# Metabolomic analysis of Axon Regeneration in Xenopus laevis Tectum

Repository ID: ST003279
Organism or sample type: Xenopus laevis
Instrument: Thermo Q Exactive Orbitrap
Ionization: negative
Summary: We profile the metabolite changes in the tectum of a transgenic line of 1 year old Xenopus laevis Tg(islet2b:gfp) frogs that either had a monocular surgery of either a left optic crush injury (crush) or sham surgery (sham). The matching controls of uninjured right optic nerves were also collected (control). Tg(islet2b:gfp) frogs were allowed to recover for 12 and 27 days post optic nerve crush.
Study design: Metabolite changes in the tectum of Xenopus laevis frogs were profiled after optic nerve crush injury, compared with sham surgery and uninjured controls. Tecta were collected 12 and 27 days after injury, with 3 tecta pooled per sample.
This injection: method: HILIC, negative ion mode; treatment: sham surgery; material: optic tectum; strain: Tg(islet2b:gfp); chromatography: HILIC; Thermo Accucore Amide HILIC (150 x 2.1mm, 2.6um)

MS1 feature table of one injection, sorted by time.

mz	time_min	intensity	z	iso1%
179.840	3.60	7.5e3	-	-
197.031	3.60	6.9e3	-	-
203.844	3.60	6.7e3	-	-
138.005	3.60	6.6e3	-	-
408.180	3.60	6.4e3	-	-
281.969	3.60	6.2e3	-	-
225.897	3.60	6.1e3	-	-
107.985	3.60	6.0e3	-	-
163.005	3.60	5.9e3	-	-
384.936	3.60	5.8e3	-	-
187.100	3.60	5.8e3	-	-
272.063	3.60	5.7e3	-	-
265.851	3.60	5.6e3	-	-
149.010	3.60	5.5e3	-	-
144.056	3.60	5.2e3	-	-
236.985	3.60	5.1e3	-	-
213.982	3.60	5.1e3	-	-
191.929	3.60	4.9e3	-	-
218.130	3.60	4.9e3	-	-
197.779	3.60	4.9e3	-	-
90.997	3.60	4.8e3	-	-
246.948	3.60	4.0e3	-	-
146.045	3.60	3.5e3	-	-
210.884	3.60	3.4e3	-	-
246.125	3.62	6.4e4	-	-
105.018	3.62	4.7e4	-	-
170.870	3.62	4.7e4	-	-
135.970	3.62	3.3e4	-	-
176.817	3.62	2.6e4	-	-
172.093	3.62	2.6e4	-	-
300.097	3.62	2.6e4	-	-
268.077	3.62	2.5e4	-	-
134.046	3.62	2.3e4	-	-
172.111	3.62	2.3e4	-	-
172.079	3.62	2.0e4	-	-
191.000	3.62	1.8e4	-	-
172.148	3.62	1.7e4	-	-
182.896	3.62	1.6e4	-	-
172.094	3.62	1.6e4	-	-
172.097	3.62	1.6e4	-	-
293.090	3.62	1.4e4	-	-
91.012	3.62	1.2e4	-	-
181.036	3.62	1.1e4	-	-
179.902	3.62	1.1e4	-	-
172.102	3.62	1.0e4	-	-
92.007	3.62	9.6e3	-	-
218.103	3.62	7.3e3	-	-
329.132	3.62	5.6e3	-	-
119.946	3.62	5.4e3	-	-
108.935	3.62	5.0e3	-	-
112.990	3.62	3.7e3	-	-
300.093	3.62	3.6e3	-	-
112.973	3.62	3.0e3	-	-
80.973	3.64	4.7e3	-	-
259.001	3.71	4.2e3	-	-
107.993	3.73	4.6e4	-	-
180.973	3.73	4.1e4	-	-
248.961	3.73	2.7e4	-	-
134.046	3.73	2.5e4	-	-
172.080	3.73	2.5e4	-	-
197.804	3.73	2.2e4	-	-
524.279	3.73	2.2e4	1	31
173.094	3.73	2.1e4	-	-
155.970	3.73	2.1e4	-	-
88.003	3.73	2.0e4	-	-
172.027	3.73	2.0e4	-	-
137.008	3.73	1.8e4	-	-
159.869	3.73	1.6e4	-	-
218.088	3.73	1.5e4	-	-
102.956	3.73	1.4e4	-	-
218.099	3.73	1.4e4	-	-
236.081	3.73	1.3e4	-	-
75.008	3.73	1.3e4	-	-
140.985	3.73	1.2e4	-	-
239.760	3.73	1.1e4	-	-
144.894	3.73	1.0e4	-	-
227.130	3.73	8.8e3	-	-
298.943	3.73	7.7e3	-	-
144.893	3.73	7.6e3	-	-
224.803	3.73	7.5e3	-	-
117.020	3.73	7.3e3	-	-
98.906	3.73	6.9e3	-	-
180.813	3.73	6.8e3	-	-
150.002	3.73	6.8e3	-	-
197.031	3.73	6.7e3	-	-
201.116	3.73	6.3e3	-	-
87.726	3.73	6.3e3	-	-
100.904	3.73	5.9e3	-	-
299.867	3.73	5.9e3	-	-
163.846	3.73	5.6e3	-	-
152.925	3.73	5.3e3	-	-
197.799	3.73	5.1e3	-	-
146.891	3.73	4.6e3	-	-
384.161	3.73	4.5e3	-	-
245.793	3.73	4.3e3	-	-
777.549	3.73	4.2e3	-	-
206.944	3.73	3.9e3	-	-
501.282	3.73	3.7e3	-	-
218.103	3.73	3.5e3	-	-
789.518	3.73	3.5e3	-	-
